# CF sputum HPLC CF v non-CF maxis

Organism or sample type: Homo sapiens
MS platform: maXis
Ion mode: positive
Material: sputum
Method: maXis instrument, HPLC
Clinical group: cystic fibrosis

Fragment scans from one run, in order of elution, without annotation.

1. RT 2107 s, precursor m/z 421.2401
strong (>30%): 146.982 321.143 221.056
medium (5-30%): 203.046 322.149 419.185 141.089 204.049
weak (<5%): 147.984 247.070 148.988 97.102 120.966 194.118 274.221 175.064 222.058 223.055 161.092 177.130 184.069 205.054

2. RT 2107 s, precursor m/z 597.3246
strong (>30%): 595.375 226.946 104.105
medium (5-30%): 435.201 146.982 449.265 353.199 496.280 124.079 184.072 480.889 109.103 320.255 333.097 595.605 464.910 158.968 185.111 319.211 595.492 594.487

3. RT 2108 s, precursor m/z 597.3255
strong (>30%): 595.375 226.950
medium (5-30%): 435.194 103.042 223.135 154.124 177.106 317.206 436.192 167.972 478.360 489.415 184.082 194.023 265.093 155.071 331.195 401.142 453.207 574.190 146.987 321.240

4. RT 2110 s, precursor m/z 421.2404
strong (>30%): 146.981 221.055 321.144
medium (5-30%): 203.044 322.143 141.089 164.997 184.079 147.984 120.966 222.055
weak (<5%): 265.093 377.208 141.006 248.086 352.287 82.925 363.057 190.100 321.017 355.224 147.151

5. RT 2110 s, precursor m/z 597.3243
strong (>30%): 595.382 104.106
medium (5-30%): 435.194 226.954 133.091 563.297 317.213 421.075 517.400 409.218 470.280 552.293 135.119 157.050 194.068 469.265 264.261 471.271 509.292 594.369 184.073 453.197

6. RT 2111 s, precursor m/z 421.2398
strong (>30%): 146.982 221.055 321.143
medium (5-30%): 203.042 141.087 322.148 164.993 247.070 419.189 323.156 184.072 222.057
weak (<5%): 81.085 362.228 243.123 271.142 419.238 147.986 165.078 226.842 249.944 264.001

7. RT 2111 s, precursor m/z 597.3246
strong (>30%): 597.316 595.380
medium (5-30%): 226.947 158.962 435.189 200.950 528.317
weak (<5%): 177.112 133.100 377.197 104.103 266.900 279.182 316.187 509.258 453.192

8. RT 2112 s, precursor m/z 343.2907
strong (>30%): 184.073 264.267
medium (5-30%): 265.272 163.078 105.032 301.142 166.074 171.008 164.076 191.105 264.311 104.107 109.101 236.238 239.236 240.172 133.091 166.166 177.022 219.070 185.079
weak (<5%): 240.227

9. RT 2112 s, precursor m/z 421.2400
strong (>30%): 146.982 321.143 221.054
medium (5-30%): 322.146 203.043 141.088 204.047 222.060 142.090 419.236 323.144
weak (<5%): 287.144 185.079 320.992 120.971 231.114 277.121 61.005 228.125 117.958 216.923 241.187

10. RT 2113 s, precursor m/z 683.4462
strong (>30%): 683.440
medium (5-30%): 226.949 149.048 421.229 278.910 365.148 430.906 668.490 175.098 425.328 448.115 320.874 178.116 223.060 355.085 359.026 387.088 411.097 680.445 283.272 422.238 429.080

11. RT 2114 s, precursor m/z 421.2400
strong (>30%): 146.981 321.144 221.054
medium (5-30%): 203.047 141.091 322.149 222.060 247.069
weak (<5%): 164.991 147.984 323.148 259.011 260.148 108.048 375.269 243.123 97.091 201.068 271.152 360.169 55.078 156.204

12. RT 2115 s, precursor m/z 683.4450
strong (>30%): 355.068 226.953 247.211 513.230 667.930 225.049 359.022 184.066 312.960 288.294 366.144 386.197 422.244 133.089 170.110 264.259 355.220 359.049 429.086 158.965 177.107 196.114

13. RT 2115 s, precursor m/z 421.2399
strong (>30%): 146.982 321.144 221.055
medium (5-30%): 322.145 141.090 203.045 164.992 222.055 120.969
weak (<5%): 247.068 147.981 265.078 352.274 277.125 258.004 121.048 241.177 139.051 146.888 184.068 239.070 351.237

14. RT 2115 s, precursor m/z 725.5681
strong (>30%): 666.482 542.487 184.073 667.487 725.559 543.488
medium (5-30%): 339.292 185.076 146.982 723.475 292.228 421.229 291.231 133.088 317.234 327.198 337.264 183.902 668.482 155.009 585.503 145.996

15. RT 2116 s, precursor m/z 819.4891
strong (>30%): 421.231
medium (5-30%): 422.235 184.072 423.236
weak (<5%): 816.609

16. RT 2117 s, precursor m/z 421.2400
strong (>30%): 146.982 321.144 221.055
medium (5-30%): 203.043 322.147 141.088 241.176 164.990 222.058
weak (<5%): 179.144 247.070 96.950 203.074 322.382 231.060 277.122 120.968 193.058 202.984 243.123 125.022 141.921

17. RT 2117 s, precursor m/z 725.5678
strong (>30%): 666.482 542.490 725.557 184.073 667.484
medium (5-30%): 543.499 339.289 133.089 291.234 177.112 226.947 421.233 146.983 668.498 185.078 307.300 520.500 544.504 723.471 388.258 283.179 666.410

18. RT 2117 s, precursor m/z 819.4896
strong (>30%): 421.233
medium (5-30%): 422.235 184.074 423.237
weak (<5%): 185.080

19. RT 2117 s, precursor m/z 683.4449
strong (>30%): 226.949 384.043 133.085 313.133 158.962 270.965 680.428 680.013 327.288 359.030 239.104 336.914 343.216 416.027 653.610 355.066 362.921 365.133 421.232 422.236

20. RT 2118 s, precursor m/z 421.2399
strong (>30%): 146.982 321.144 221.055
medium (5-30%): 203.046 322.147 147.983 141.088
weak (<5%): 120.965 184.076 164.995 222.060 323.146 277.118 242.183 265.077 241.188 215.122 248.086 419.290 176.153 352.281 368.922

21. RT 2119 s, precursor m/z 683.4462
strong (>30%): 421.231 542.455 226.953 411.087 422.227 362.925 90.978 339.111 681.409 281.042 342.028 431.113 292.244 133.086 158.962 330.128 356.067 413.088 149.045 240.141 322.257 365.196

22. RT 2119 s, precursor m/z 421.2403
strong (>30%): 146.981 321.144 221.055 203.044
medium (5-30%): 322.147 323.151 141.089 222.059
weak (<5%): 120.968 164.994 247.070 204.047 241.175 148.986 147.987 352.272

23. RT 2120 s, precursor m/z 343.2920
strong (>30%): 184.073 264.270
medium (5-30%): 163.074 185.077 256.260 105.034 296.289 164.075 240.229 175.117 265.276 341.267 341.397 104.111 205.205
weak (<5%): 106.038 150.061 125.000 301.134

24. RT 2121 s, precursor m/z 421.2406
strong (>30%): 146.982 321.144 221.054
medium (5-30%): 203.044 322.146 141.088 222.058 120.966
weak (<5%): 164.991 147.985 247.069 277.117 323.148 241.177

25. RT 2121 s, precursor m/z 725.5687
strong (>30%): 666.483 667.488 542.489 184.073 543.492
medium (5-30%): 146.983 133.086 186.078 291.233 339.288 668.492 421.240 723.488 221.148 392.284 545.525 669.496 200.952 362.273 179.110 520.515 299.290

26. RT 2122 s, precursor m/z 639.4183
strong (>30%): 639.410
medium (5-30%): 637.431 226.952 133.084 309.166 521.686 111.116 230.115 283.176 158.961 171.008 121.016 495.327 254.909 341.227 364.930 474.091 422.243
weak (<5%): 228.956 637.380 365.133 636.428

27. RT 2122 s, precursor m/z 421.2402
strong (>30%): 146.981 321.143 221.055
medium (5-30%): 203.044 322.147 141.088 222.058 241.179
weak (<5%): 247.066 120.968 147.986 164.994 142.093 223.065 277.118 323.147

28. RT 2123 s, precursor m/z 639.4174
strong (>30%): 226.950 365.130 362.917 227.951 184.074 237.134 212.126 285.100 608.380 213.135 283.280 424.250 177.107 367.144
medium (5-30%): 148.088 242.120 242.925 129.985 239.033 254.151 457.356 430.920

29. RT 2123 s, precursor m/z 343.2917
strong (>30%): 184.074 264.269
medium (5-30%): 163.075 240.232 265.272 302.145 301.137 130.088 110.106 341.318 135.041 175.038 194.192 224.143 256.276 266.267 341.236 267.202 163.143 185.079 277.216 109.099

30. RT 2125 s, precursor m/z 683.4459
strong (>30%): 683.437
medium (5-30%): 421.234 226.950 359.027 422.231 679.461 133.086 248.216 239.097 288.298 681.452
weak (<5%): 296.230 666.479 159.966 544.471 158.966 264.272 283.270 224.060 233.177 186.931 274.241

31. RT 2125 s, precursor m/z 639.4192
strong (>30%): 365.136 226.951 637.404 635.435 121.016 111.040 447.257 602.539 74.923 146.982 366.131 381.049 516.527 244.265 287.141 636.468 184.072 422.244
medium (5-30%): 421.232

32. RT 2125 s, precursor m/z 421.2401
strong (>30%): 146.982 321.144 221.055
medium (5-30%): 203.045 322.147 141.088 222.059
weak (<5%): 204.048 147.984 164.991 241.179 247.076 248.077 277.122 120.967 419.177

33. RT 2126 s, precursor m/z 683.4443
strong (>30%): 421.228 355.071 226.949 184.081 337.283 429.083 288.288 431.092 354.067 177.107 317.146 422.230 654.795 286.309 359.214 255.154 270.982 279.146 284.291 457.044 666.543 135.089

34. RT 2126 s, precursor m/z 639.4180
strong (>30%): 639.409
medium (5-30%): 421.233 365.159 365.129 226.952 636.440 244.266 98.984 103.955 391.292 602.486 242.885 283.266 422.246
weak (<5%): 138.052 292.227 366.136 637.394 128.949 254.249 255.233 301.213

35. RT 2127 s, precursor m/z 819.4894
strong (>30%): 421.232
medium (5-30%): 184.073 422.235
weak (<5%): 423.242 321.139

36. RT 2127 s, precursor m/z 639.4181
strong (>30%): 365.135 226.950 391.303 153.069 115.040 104.105 133.109 230.936 317.868 445.212 195.133 241.103 124.998 166.099 339.012 636.447 186.084 317.209 366.138 415.265 500.295 554.337

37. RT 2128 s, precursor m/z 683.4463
strong (>30%): 226.952 421.243 345.242 181.130 184.078 680.462 221.070 337.265 342.304 171.079 101.070 133.089 554.351 681.424 127.154 158.967 247.201 249.212 355.072 153.131 356.071 437.190

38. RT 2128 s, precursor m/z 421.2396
strong (>30%): 146.982 321.144 221.055
medium (5-30%): 419.188 203.041 199.099 322.145 147.984 191.801 141.088 66.072 128.124 184.066 296.946 322.182 120.970 203.176 222.053
weak (<5%): 126.067 200.096 258.001 141.056

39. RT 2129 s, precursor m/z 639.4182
strong (>30%): 226.951 365.136 421.234 636.450 187.837 119.005 234.941 635.458 121.013 313.168 636.585
medium (5-30%): 104.113 282.280 317.231 345.190 354.876 417.301 184.065 637.383

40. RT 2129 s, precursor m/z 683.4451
strong (>30%): 683.436
medium (5-30%): 226.951 133.087 487.276 189.123 227.022 309.170 325.008 177.108 227.112 146.989 159.969 178.111 245.245 266.176 296.302 365.134 600.302 288.294
weak (<5%): 144.923 421.234 291.227

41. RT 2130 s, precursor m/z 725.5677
strong (>30%): 666.482 667.482 542.491 184.073
medium (5-30%): 146.982 723.483 543.501 339.290 666.569 526.285 177.115 133.083 247.203 185.072 668.483 279.269
weak (<5%): 545.515 422.259 134.087 289.247 585.521 104.107

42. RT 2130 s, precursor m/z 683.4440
strong (>30%): 133.085 429.101 365.138 679.470 291.230 159.971 309.170 241.091 247.204 338.229 355.082 165.091 279.229 297.248 355.336 385.353 472.892 680.609 200.108 268.256 311.117 353.166

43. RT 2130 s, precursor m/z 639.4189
strong (>30%): 639.410
medium (5-30%): 365.141 226.948 366.139 637.381 105.066 272.253 216.922 325.266 159.000 291.232 432.914 217.112 137.005 175.028 230.118 583.431
weak (<5%): 391.301 487.295 635.438 636.416

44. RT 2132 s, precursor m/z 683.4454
strong (>30%): 429.092 226.946 681.865 131.108 375.373 122.068 283.266 325.270 299.060 339.140 353.283 373.073 154.104 158.987 222.085 242.922 175.091 365.105 384.257 411.107 680.464 239.091

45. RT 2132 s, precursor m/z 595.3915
strong (>30%): 526.291 593.409 158.965 226.956 104.107 527.260 321.134 167.982 221.135 264.268 347.154 164.040 301.140 354.890 496.292 287.148 465.228 493.192 252.064 323.125 317.197 537.294

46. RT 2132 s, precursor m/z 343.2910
strong (>30%): 184.073 264.267
medium (5-30%): 163.077 105.033 301.141 302.144 236.236 265.270 240.227 285.173 219.215 135.034 201.138 255.128 269.971 94.066 165.160 173.136 188.052 325.287 341.269 256.259

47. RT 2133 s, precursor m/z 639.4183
strong (>30%): 226.950 365.137 366.134 637.430 184.077 294.208 219.147 102.090 283.280 146.979 104.107 286.987 635.029 304.968 401.039
medium (5-30%): 163.094 121.064 248.215 320.255 393.202 487.294 518.363

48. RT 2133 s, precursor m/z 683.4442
strong (>30%): 226.952 411.215 343.220 342.212 353.286 534.293 327.306 270.982 282.277 546.358 136.889 340.045 401.349 190.122 204.081 221.078 282.975 312.303 359.034 363.277 385.252 404.918

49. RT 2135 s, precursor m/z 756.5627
strong (>30%): 184.073
medium (5-30%): 146.981 756.556 697.474 185.076 361.277 573.489 574.485
weak (<5%): 698.484 164.006 551.488 542.488 392.290 739.021 313.286 699.482 494.354 497.334 552.515 171.102 280.889 365.135

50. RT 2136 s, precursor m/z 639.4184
strong (>30%): 365.141 227.951 542.521 637.423 138.052 178.092 502.267 158.964 327.227 133.087 202.061 637.567 226.995 125.133 186.084 96.860 349.183 390.271 146.979 226.951 184.077 177.112

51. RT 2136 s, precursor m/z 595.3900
strong (>30%): 595.382
medium (5-30%): 226.951
weak (<5%): 526.288 527.307 592.418 104.108 366.136 593.352 166.097 200.948 134.093 519.904 536.955 49.955 253.891 281.169 335.143 166.061 184.070 218.912 317.199 447.224

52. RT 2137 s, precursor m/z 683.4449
strong (>30%): 226.950 177.115 282.282 292.236 133.087 185.157 681.470 248.206 288.926 401.374 536.296 546.354 150.095 368.216 548.376 294.950 298.249 374.357 421.234 429.079 274.222 355.074

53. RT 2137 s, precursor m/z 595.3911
strong (>30%): 595.383
medium (5-30%): 526.295
weak (<5%): 592.414 134.093 264.262 128.949 166.094 331.159 122.063 159.969 177.167 226.953 271.145 258.148 527.293 285.274 524.274 184.078 593.360

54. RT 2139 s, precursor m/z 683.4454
strong (>30%): 226.951 133.086 378.306 362.927 254.250 679.462 210.979 352.300 131.074 179.113 247.206 319.228 356.104 458.861 680.453 225.052 270.979 355.082 357.066 386.697 402.379 146.984

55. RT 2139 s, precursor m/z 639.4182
strong (>30%): 365.134 227.199 126.063 507.239 299.194 411.264 158.962 255.977 296.296 133.085 366.010 247.211 292.962 310.311 357.356 366.142 436.878 606.455 184.072 637.309 487.267 636.450

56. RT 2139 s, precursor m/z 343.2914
strong (>30%): 184.074 264.267
medium (5-30%): 256.265 301.148 265.270 240.234 109.107 237.765 241.242 341.359 163.080 128.134 185.071 236.242 244.265 261.188 264.308 105.036 125.000 237.792

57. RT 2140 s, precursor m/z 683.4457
strong (>30%): 679.458 226.951 146.983 264.272 681.457 680.460 71.062 177.111 228.952 281.166 283.271 186.095 295.102 335.260 347.076 354.333 508.256 133.084 291.228 355.076 362.923 397.194

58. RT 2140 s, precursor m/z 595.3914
strong (>30%): 104.108 241.211 526.285 467.426 165.086 255.236 334.281 283.266 556.249 254.151 392.202 264.282 574.495 173.082 211.093 242.940 311.299 412.349 226.951 281.172 310.188 592.422

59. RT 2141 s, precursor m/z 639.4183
strong (>30%): 365.132 296.296 294.938 323.222 104.103 121.064 226.953 419.269 636.642 135.103 237.113 133.083 535.486 583.398 121.013 129.089 158.964 159.102 253.208 298.303 311.303 391.316

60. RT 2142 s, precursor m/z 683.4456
strong (>30%): 546.343 158.972 429.096
medium (5-30%): 221.083 487.279 681.453 358.059 373.238 680.464 679.454 111.045 133.087 184.074 211.131 282.274 309.194 311.299 379.184 463.215 488.273 385.884 586.393
